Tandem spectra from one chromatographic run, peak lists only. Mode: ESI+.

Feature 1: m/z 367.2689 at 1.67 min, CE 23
94.100 325
98.095 392
100.005 331
143.942 326
160.043 999
195.018 337
220.844 354
228.962 323
335.107 522

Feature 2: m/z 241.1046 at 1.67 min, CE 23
68.958 59
69.052 61
125.120 56
166.060 102
178.145 58
202.089 125
228.194 62
241.105 999

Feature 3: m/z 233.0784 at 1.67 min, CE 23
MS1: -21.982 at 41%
73.067 29
76.887 30
136.030 34
233.078 999

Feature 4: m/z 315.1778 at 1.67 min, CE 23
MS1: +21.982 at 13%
110.909 11
123.968 10
141.815 10
147.125 11
151.050 11
163.798 10
189.888 11
240.195 11
261.165 10
315.178 999

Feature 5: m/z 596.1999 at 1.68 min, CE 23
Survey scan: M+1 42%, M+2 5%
596.199 999

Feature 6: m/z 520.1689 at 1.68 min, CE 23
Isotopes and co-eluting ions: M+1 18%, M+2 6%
63.079 11
66.975 12
133.086 13
153.910 11
520.168 999

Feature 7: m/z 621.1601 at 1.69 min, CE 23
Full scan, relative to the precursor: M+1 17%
133.086 11
149.023 25
170.221 11
193.050 70
228.965 15
237.075 39
347.167 11
364.871 9
577.133 164
621.159 999

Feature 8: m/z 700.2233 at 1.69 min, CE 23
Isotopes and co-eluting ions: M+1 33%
76.149 523
78.250 568
107.160 573
111.371 484
152.580 578
172.252 532
202.089 999
245.939 497
280.048 513

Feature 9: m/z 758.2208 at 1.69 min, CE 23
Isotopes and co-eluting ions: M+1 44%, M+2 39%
149.045 92
221.084 133
225.044 58
239.095 176
281.051 341
295.103 110
299.062 999
341.018 134
355.069 464
359.028 332
415.038 362
429.088 524
503.108 538
758.227 65

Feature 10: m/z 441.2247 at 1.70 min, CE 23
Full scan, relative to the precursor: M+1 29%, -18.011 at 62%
57.030 17
59.938 18
63.969 15
108.874 16
126.076 15
130.081 15
192.913 18
228.967 17
355.886 16
441.225 999

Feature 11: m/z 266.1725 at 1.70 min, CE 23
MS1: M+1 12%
190.803 11
215.134 10
266.172 999

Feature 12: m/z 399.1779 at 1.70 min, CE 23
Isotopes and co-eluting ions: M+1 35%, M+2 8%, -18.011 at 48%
52.947 19
54.073 18
78.888 18
80.977 19
109.005 17
113.990 19
114.119 18
202.066 35
399.177 999

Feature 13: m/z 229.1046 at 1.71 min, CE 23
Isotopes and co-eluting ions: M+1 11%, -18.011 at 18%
140.893 8
229.105 999

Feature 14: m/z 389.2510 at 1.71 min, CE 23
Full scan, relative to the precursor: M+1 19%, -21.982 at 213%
62.045 18
122.056 18
137.831 18
189.108 17
202.066 34
280.021 21
311.137 39
319.332 18
351.846 20
389.251 999

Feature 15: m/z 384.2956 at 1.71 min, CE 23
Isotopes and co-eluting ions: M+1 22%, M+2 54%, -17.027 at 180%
61.025 487
64.078 495
193.049 999
339.174 609
341.065 799
380.441 540

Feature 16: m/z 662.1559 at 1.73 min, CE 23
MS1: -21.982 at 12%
70.993 23
80.981 21
105.016 26
156.153 20
228.963 60
237.075 24
239.876 24
431.175 25
565.548 24
569.778 23
616.787 25
662.155 999

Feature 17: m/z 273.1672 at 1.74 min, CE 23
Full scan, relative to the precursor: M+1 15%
273.167 999

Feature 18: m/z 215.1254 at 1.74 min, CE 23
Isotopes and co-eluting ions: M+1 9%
215.071 12
215.091 19
215.125 999

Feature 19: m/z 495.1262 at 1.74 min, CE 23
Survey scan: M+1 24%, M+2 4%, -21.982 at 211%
495.126 999
495.414 6

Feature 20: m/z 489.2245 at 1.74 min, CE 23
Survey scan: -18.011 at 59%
58.915 569
127.998 562
202.066 999
285.181 511

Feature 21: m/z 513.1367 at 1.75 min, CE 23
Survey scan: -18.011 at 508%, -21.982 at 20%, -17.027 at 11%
202.089 33
228.966 16
274.187 15
280.945 19
380.083 20
513.137 999

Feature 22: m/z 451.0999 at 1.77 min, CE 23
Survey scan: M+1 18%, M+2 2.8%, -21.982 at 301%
451.100 999
451.230 43

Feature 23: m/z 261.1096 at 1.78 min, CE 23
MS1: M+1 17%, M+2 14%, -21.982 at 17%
54.923 14
82.068 12
228.964 13
261.110 999

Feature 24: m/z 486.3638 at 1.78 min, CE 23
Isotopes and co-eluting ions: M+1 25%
72.957 811
103.076 999
153.945 813
187.850 804
224.842 759
332.400 898

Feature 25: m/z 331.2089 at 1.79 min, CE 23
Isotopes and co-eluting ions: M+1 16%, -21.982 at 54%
53.904 6
59.905 7
84.108 6
253.130 9
331.209 999

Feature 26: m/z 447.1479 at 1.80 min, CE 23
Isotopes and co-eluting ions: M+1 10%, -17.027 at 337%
152.847 756
198.065 899
407.910 999

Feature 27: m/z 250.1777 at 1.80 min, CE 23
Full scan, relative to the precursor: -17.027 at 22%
80.948 17
98.929 16
131.117 15
220.125 16
250.177 999

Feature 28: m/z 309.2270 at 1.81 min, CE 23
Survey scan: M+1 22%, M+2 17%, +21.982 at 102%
57.904 229
67.050 222
135.820 240
170.067 220
174.058 999
228.961 344
228.974 230
309.224 299

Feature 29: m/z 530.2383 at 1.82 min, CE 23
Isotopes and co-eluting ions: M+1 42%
117.914 989
186.946 923
492.152 999

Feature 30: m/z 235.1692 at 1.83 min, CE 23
179.106 20
235.169 999

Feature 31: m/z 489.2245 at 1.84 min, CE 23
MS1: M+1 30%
67.970 30
88.936 22
110.013 22
159.952 23
188.947 23
489.224 999

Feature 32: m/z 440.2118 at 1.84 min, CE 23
51.940 6
55.944 7
58.080 6
127.143 6
440.212 999

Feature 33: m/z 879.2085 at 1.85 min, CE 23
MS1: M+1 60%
96.922 798
97.931 766
148.857 747
170.796 719
185.895 799
263.194 740
417.408 999
452.535 741
600.060 821
718.050 990
869.416 763

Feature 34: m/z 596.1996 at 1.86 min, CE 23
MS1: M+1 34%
596.200 999

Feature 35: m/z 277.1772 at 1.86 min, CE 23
54.987 21
70.071 21
71.979 20
149.024 23
151.056 20
175.162 17
214.790 19
228.967 52
277.178 999

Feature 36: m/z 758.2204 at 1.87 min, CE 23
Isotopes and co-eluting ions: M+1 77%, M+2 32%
149.045 146
167.055 112
221.085 225
239.096 206
281.051 380
295.103 103
299.061 999
341.018 74
355.070 432
359.029 431
415.036 447
429.089 666
503.107 646
758.228 106

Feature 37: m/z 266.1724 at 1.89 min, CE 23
62.011 9
75.031 11
115.073 12
133.162 9
266.172 999

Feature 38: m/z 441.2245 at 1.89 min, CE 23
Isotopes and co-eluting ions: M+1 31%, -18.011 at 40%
67.058 6
110.923 6
143.173 7
185.113 7
228.973 7
234.844 7
282.782 8
441.220 999

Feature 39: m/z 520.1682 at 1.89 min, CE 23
87.923 25
405.668 23
441.518 22
520.168 999

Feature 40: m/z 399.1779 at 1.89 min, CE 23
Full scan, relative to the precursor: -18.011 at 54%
95.929 20
199.072 17
367.269 16
399.178 999

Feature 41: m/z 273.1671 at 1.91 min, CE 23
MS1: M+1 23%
273.091 36
273.167 999

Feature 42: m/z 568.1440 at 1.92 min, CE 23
173.795 607
193.226 518
205.777 576
205.843 503
228.968 999

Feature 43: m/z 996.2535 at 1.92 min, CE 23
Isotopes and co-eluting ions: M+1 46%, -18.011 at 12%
149.024 139
193.050 970
202.089 88
211.885 48
237.076 564
385.092 999
429.119 480
577.134 800
621.159 499
725.150 115
769.175 839
813.202 355
917.190 132
961.217 683

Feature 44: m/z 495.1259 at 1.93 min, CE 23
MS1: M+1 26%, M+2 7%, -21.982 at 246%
202.066 6
495.126 999

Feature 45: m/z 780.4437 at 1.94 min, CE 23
254.824 175
256.821 261
312.783 182
314.780 186
372.738 329
428.701 384
430.696 999
432.694 461
488.654 618
490.652 445
546.615 570
548.609 418
604.573 205
606.567 283

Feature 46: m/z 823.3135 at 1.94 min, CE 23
107.974 22
159.873 25
202.089 46
228.962 31
234.153 21
254.824 21
330.887 20
428.703 21
551.460 21
751.294 51
823.313 999

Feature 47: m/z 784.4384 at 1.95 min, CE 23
202.066 206
256.821 255
258.818 161
372.738 251
374.736 371
430.696 519
432.693 999
434.691 695
490.653 744
548.612 504
550.606 631
552.604 278
608.567 283
610.562 218

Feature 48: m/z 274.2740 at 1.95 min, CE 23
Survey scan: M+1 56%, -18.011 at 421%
144.024 28
150.952 22
274.274 999

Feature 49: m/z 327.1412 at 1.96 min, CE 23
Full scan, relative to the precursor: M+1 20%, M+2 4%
271.079 15
327.141 999

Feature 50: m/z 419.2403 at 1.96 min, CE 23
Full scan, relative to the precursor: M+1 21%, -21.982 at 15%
419.240 999

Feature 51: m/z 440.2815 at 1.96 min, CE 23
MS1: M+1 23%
125.164 21
149.060 35
196.850 19
219.175 17
247.155 19
298.001 19
311.130 999
322.287 20
322.313 21
363.228 24
367.192 21
425.952 22
440.281 125

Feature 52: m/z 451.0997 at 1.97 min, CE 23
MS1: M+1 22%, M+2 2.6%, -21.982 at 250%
203.086 11
451.100 999

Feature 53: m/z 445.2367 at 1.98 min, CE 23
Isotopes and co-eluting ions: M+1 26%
228.969 6
300.886 5
359.027 5
445.237 999

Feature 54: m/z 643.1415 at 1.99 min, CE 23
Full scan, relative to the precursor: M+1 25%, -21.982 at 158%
173.955 7
342.698 6
388.285 6
643.141 999

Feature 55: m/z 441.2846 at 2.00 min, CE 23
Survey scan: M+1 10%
68.096 92
96.093 87
148.113 95
150.063 107
185.083 101
228.969 108
270.085 107
311.130 702
312.133 999
324.159 107
404.938 98
418.302 88
441.285 183

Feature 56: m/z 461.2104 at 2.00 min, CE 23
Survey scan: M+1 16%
69.885 33
75.938 22
158.954 30
181.823 25
209.869 26
223.960 24
268.797 26
448.352 26
461.210 999

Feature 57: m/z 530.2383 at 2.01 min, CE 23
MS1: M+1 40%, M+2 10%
70.993 397
77.094 436
197.038 522
440.940 413
530.233 999

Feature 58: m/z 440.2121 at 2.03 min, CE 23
67.018 10
118.995 10
149.060 23
202.089 21
219.077 10
219.174 10
311.129 577
358.659 10
440.212 999

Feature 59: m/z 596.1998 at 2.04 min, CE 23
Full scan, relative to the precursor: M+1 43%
88.979 5
99.093 5
198.189 5
579.139 25
596.200 999

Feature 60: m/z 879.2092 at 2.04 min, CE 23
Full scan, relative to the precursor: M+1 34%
156.051 450
191.193 471
202.089 828
266.148 500
436.270 503
855.431 472
879.196 999

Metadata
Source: Homo sapiens
Mass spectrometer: Thermo Orbitrap Exploris 240
Sample: treatment: mock infection; material: cultured fibroblast cells; strain: HFF-hTERT fibroblasts; time: 72 hours post infection; infection status: Uninfected; chromatography: Reversed phase; Phenomenex Kinetex C18 (100 x 2.1mm,2.6um)
Title: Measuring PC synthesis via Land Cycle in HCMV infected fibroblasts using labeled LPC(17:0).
